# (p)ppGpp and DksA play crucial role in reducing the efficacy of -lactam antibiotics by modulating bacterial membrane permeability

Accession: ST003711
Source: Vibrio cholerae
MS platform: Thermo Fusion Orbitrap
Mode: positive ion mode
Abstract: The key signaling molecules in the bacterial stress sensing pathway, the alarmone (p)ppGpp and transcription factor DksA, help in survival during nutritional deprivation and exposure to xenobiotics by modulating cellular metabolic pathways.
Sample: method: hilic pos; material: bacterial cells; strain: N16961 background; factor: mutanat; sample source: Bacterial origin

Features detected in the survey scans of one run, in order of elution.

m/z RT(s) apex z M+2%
404.829 192 6.6e3 - -
127.123 192 6.1e3 - -
330.197 194 6.6e4 - -
246.243 194 5.7e4 - -
796.784 194 1.6e4 - -
293.244 194 1.5e4 - -
430.244 194 1.0e4 - -
842.638 194 1.0e4 - -
820.671 194 9.2e3 - -
187.962 194 8.9e3 - -
343.311 194 8.3e3 - -
754.926 194 7.8e3 - -
266.054 194 7.4e3 - -
81.045 194 6.8e3 - -
94.930 194 6.7e3 - -
259.104 195 6.6e4 1 -
334.693 195 3.8e4 - -
338.688 195 3.8e4 - -
339.141 195 3.5e4 - -
139.915 195 3.1e4 - -
213.847 195 3.0e4 - -
394.649 195 2.9e4 - -
244.787 195 2.8e4 - -
134.033 195 2.8e4 - -
287.780 195 2.8e4 - -
470.579 195 2.6e4 - -
371.316 195 2.5e4 - -
484.556 195 2.3e4 - -
116.891 195 2.1e4 - -
350.327 195 1.9e4 - -
203.081 195 1.8e4 - -
840.641 195 1.8e4 - -
361.712 195 1.7e4 - -
477.309 195 1.6e4 - -
681.484 195 1.6e4 - -
472.577 195 1.5e4 - -
408.626 195 1.4e4 - -
843.598 195 1.4e4 - -
822.669 195 1.4e4 - -
777.852 195 1.3e4 - -
